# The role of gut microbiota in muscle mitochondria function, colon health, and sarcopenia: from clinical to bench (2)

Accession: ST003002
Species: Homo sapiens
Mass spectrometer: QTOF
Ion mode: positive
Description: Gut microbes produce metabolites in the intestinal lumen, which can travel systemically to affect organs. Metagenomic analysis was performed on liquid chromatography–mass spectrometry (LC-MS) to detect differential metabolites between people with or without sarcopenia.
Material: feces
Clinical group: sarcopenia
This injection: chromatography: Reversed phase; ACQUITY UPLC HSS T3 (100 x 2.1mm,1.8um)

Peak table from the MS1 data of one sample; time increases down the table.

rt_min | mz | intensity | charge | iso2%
7.79 | 267.231 | 5.0e2 | - | -
7.79 | 349.199 | 3.1e2 | - | -
7.80 | 332.279 | 3.5e2 | - | -
7.80 | 82.999 | 3.1e2 | - | -
7.81 | 515.332 | 4.0e2 | - | -
7.81 | 519.329 | 2.7e2 | - | -
7.82 | 309.204 | 5.4e2 | - | -
7.82 | 228.196 | 3.1e2 | - | -
7.84 | 335.219 | 6.8e2 | - | -
7.85 | 337.235 | 1.1e3 | - | -
7.85 | 529.889 | 5.4e2 | - | -
7.85 | 240.988 | 3.8e2 | - | -
7.86 | 351.214 | 6.6e2 | - | -
7.86 | 480.212 | 3.6e2 | - | -
7.87 | 346.258 | 4.6e2 | - | -
7.89 | 459.346 | 8.6e2 | - | -
7.89 | 531.228 | 3.1e2 | - | -
7.90 | 553.209 | 4.5e2 | - | -
7.91 | 517.385 | 1.1e3 | 1 | -
7.91 | 158.997 | 3.8e2 | - | -
7.91 | 81.070 | 3.5e2 | - | -
7.91 | 321.240 | 6.4e2 | - | -
7.91 | 469.292 | 3.9e2 | - | -
7.91 | 89.060 | 3.6e2 | - | -
7.92 | 180.978 | 1.3e3 | - | -
7.93 | 209.154 | 1.5e3 | - | -
7.93 | 328.248 | 4.9e2 | - | -
7.95 | 104.993 | 7.8e2 | - | -
7.95 | 485.322 | 4.3e2 | - | -
7.96 | 119.085 | 7.6e2 | - | -
7.96 | 453.167 | 7.4e2 | - | -
7.96 | 515.232 | 5.7e2 | - | -
7.96 | 531.229 | 4.1e2 | - | -
7.96 | 332.279 | 3.5e2 | - | -
7.97 | 553.211 | 3.8e2 | - | -
7.99 | 95.085 | 3.3e2 | - | -
8.01 | 311.222 | 4.9e2 | - | -
8.01 | 526.430 | 2.7e2 | - | -
8.04 | 462.258 | 9.1e2 | 1 | -
8.06 | 240.987 | 2.7e2 | - | -
8.06 | 570.456 | 2.6e2 | - | -
8.06 | 229.141 | 2.4e2 | - | -
8.06 | 262.981 | 6.5e2 | - | -
8.07 | 107.967 | 5.8e2 | - | -
8.09 | 432.238 | 8.4e2 | - | -
8.09 | 119.085 | 6.1e2 | - | -
8.10 | 453.167 | 5.1e2 | - | -
8.10 | 482.404 | 2.6e2 | - | -
8.10 | 623.310 | 6.2e2 | - | -
8.10 | 645.292 | 4.1e2 | - | -
8.11 | 227.070 | 9.9e2 | - | -
8.12 | 349.198 | 6.0e2 | - | -
8.12 | 277.180 | 4.6e2 | - | -
8.12 | 158.997 | 3.5e2 | - | -
8.12 | 81.070 | 2.7e2 | - | -
8.13 | 409.342 | 7.6e2 | - | -
8.14 | 281.247 | 1.2e3 | - | -
8.15 | 462.259 | 1.5e3 | - | -
8.15 | 299.258 | 4.4e2 | - | -
8.17 | 501.318 | 3.1e2 | - | -
8.19 | 298.246 | 3.3e2 | - | -
8.20 | 330.336 | 9.9e2 | - | -
8.20 | 515.333 | 3.5e2 | - | -
8.21 | 240.988 | 2.7e2 | - | -
8.22 | 360.103 | 1.0e3 | - | -
8.22 | 502.163 | 6.9e2 | - | -
8.23 | 448.155 | 1.2e3 | - | -
8.24 | 319.224 | 1.2e3 | - | -
8.24 | 374.363 | 8.5e2 | - | -
8.25 | 163.133 | 5.1e2 | - | -
8.25 | 441.335 | 4.6e2 | - | -
8.25 | 443.351 | 3.3e2 | - | -
8.25 | 269.211 | 2.8e2 | - | -
8.25 | 95.085 | 2.6e2 | - | -
8.26 | 81.070 | 3.8e2 | - | -
8.29 | 504.387 | 6.8e2 | - | -
8.30 | 410.326 | 1.2e3 | 1 | -
8.30 | 339.268 | 6.6e2 | - | -
8.30 | 929.479 | 6.5e2 | - | -
8.30 | 490.245 | 3.9e2 | - | -
8.30 | 829.556 | 3.3e2 | - | -
8.30 | 375.289 | 8.6e2 | - | -
8.30 | 473.239 | 8.1e2 | - | -
8.30 | 516.232 | 4.8e2 | - | -
8.30 | 478.293 | 3.4e2 | - | -
8.31 | 436.282 | 4.8e2 | - | -
8.31 | 475.238 | 2.7e2 | - | -
8.32 | 519.330 | 3.1e2 | - | -
8.33 | 805.557 | 1.1e3 | 1 | -
8.33 | 783.573 | 5.6e2 | - | -
8.34 | 429.239 | 8.2e2 | - | -
8.34 | 373.273 | 5.1e2 | - | -
8.34 | 830.640 | 4.4e2 | - | -
8.35 | 503.370 | 4.3e2 | - | -
8.35 | 81.070 | 3.1e2 | - | -
8.35 | 334.141 | 1.3e3 | - | -
8.35 | 476.305 | 1.1e3 | 1 | -
8.36 | 897.675 | 1.2e3 | 1 | -
8.36 | 281.247 | 9.9e2 | - | -
8.36 | 499.339 | 7.5e2 | - | -
8.36 | 289.191 | 7.2e2 | - | -
8.36 | 227.070 | 4.0e2 | - | -
8.36 | 521.344 | 3.2e2 | - | -
8.36 | 346.258 | 3.0e2 | - | -
8.36 | 501.318 | 3.0e2 | - | -
8.37 | 547.360 | 3.2e2 | - | -
8.38 | 251.200 | 3.2e2 | - | -
8.39 | 483.309 | 5.9e2 | - | -
8.39 | 311.221 | 4.3e2 | - | -
8.39 | 443.315 | 3.6e2 | - | -
8.40 | 441.335 | 7.7e2 | 1 | -
8.40 | 338.172 | 7.7e2 | - | -
8.40 | 559.455 | 6.5e2 | - | -
8.40 | 295.227 | 4.9e2 | - | -
8.40 | 526.429 | 3.7e2 | - | -
8.40 | 468.368 | 1.0e3 | - | -
8.40 | 581.438 | 5.7e2 | - | -
8.41 | 415.211 | 3.9e2 | - | -
8.41 | 309.205 | 3.7e2 | - | -
8.41 | 328.248 | 3.0e2 | - | -
8.43 | 256.964 | 1.0e3 | - | -
8.43 | 517.348 | 7.2e2 | - | -
8.43 | 321.240 | 5.3e2 | - | -
8.43 | 333.203 | 5.0e2 | - | -
8.43 | 351.214 | 4.0e2 | - | -
8.43 | 267.159 | 3.0e2 | - | -
8.45 | 319.224 | 1.3e3 | 1 | -
8.45 | 459.346 | 6.5e2 | - | -
8.45 | 350.173 | 4.1e2 | - | -
8.45 | 338.967 | 3.4e2 | - | -
8.45 | 240.987 | 2.9e2 | - | -
8.45 | 335.219 | 4.6e2 | - | -
8.46 | 385.343 | 1.0e3 | - | -
8.46 | 395.276 | 5.5e2 | - | -
8.47 | 355.284 | 4.9e2 | - | -
8.48 | 297.242 | 1.5e3 | 1 | -
8.48 | 314.268 | 1.0e3 | - | -
8.48 | 228.129 | 6.1e2 | - | -
8.48 | 526.430 | 2.9e2 | - | -
8.49 | 454.292 | 4.5e2 | - | -
8.49 | 473.324 | 4.4e2 | - | -
8.49 | 89.060 | 2.9e2 | - | -
8.50 | 392.254 | 1.3e3 | 1 | -
8.50 | 356.352 | 6.8e2 | - | -
8.50 | 372.254 | 3.4e2 | - | -
8.50 | 142.976 | 6.5e2 | - | -
8.50 | 414.236 | 5.6e2 | - | -
8.51 | 309.204 | 3.6e2 | - | -
8.51 | 503.369 | 3.2e2 | - | -
8.52 | 415.211 | 1.3e3 | 1 | -
8.52 | 437.192 | 6.6e2 | - | -
8.52 | 262.981 | 5.6e2 | - | -
8.52 | 502.358 | 2.9e2 | - | -
8.53 | 101.950 | 1.1e3 | - | -
8.54 | 571.280 | 7.5e2 | - | -
8.55 | 555.259 | 8.1e2 | - | -
8.55 | 124.024 | 7.9e2 | - | -
8.57 | 553.189 | 6.3e2 | - | -
8.57 | 1051.438 | 6.0e2 | - | -
8.57 | 573.285 | 2.8e2 | - | -
8.58 | 394.181 | 5.7e2 | - | -
8.58 | 158.997 | 3.2e2 | - | -
8.59 | 80.948 | 3.0e2 | - | -
8.60 | 180.978 | 1.2e3 | - | -
8.60 | 437.305 | 5.0e2 | - | -
8.60 | 298.246 | 3.6e2 | - | -
8.60 | 515.333 | 6.2e2 | - | -
8.60 | 475.340 | 4.6e2 | - | -
8.60 | 457.331 | 4.5e2 | - | -
8.60 | 332.279 | 3.7e2 | - | -
8.61 | 454.388 | 4.1e2 | - | -
8.61 | 449.326 | 3.2e2 | - | -
8.63 | 89.060 | 3.0e2 | - | -
8.64 | 457.367 | 7.5e2 | - | -
8.64 | 579.422 | 4.1e2 | - | -
8.64 | 557.441 | 3.1e2 | - | -
8.65 | 374.269 | 1.2e3 | - | -
8.65 | 245.151 | 9.3e2 | - | -
8.65 | 394.235 | 7.6e2 | - | -
8.65 | 372.253 | 5.2e2 | - | -
8.65 | 396.250 | 4.9e2 | - | -
8.65 | 291.194 | 3.2e2 | - | -
8.67 | 331.209 | 3.7e2 | - | -
8.68 | 399.358 | 6.0e2 | - | -
8.68 | 344.107 | 3.6e2 | - | -
8.69 | 465.282 | 7.8e2 | - | -
8.69 | 498.256 | 3.7e2 | - | -
8.69 | 497.222 | 6.3e2 | - | -
8.69 | 460.328 | 4.8e2 | - | -
8.69 | 311.220 | 3.6e2 | - | -
8.73 | 557.291 | 4.9e2 | - | -
8.73 | 309.205 | 4.3e2 | - | -
8.74 | 352.188 | 4.4e2 | - | -
8.75 | 89.060 | 3.0e2 | - | -
8.76 | 400.342 | 3.7e2 | - | -
8.76 | 158.964 | 2.9e2 | - | -
8.76 | 80.948 | 2.9e2 | - | -
8.77 | 337.235 | 8.7e2 | - | -
8.78 | 411.358 | 1.2e3 | - | -
8.79 | 425.341 | 1.2e3 | - | -
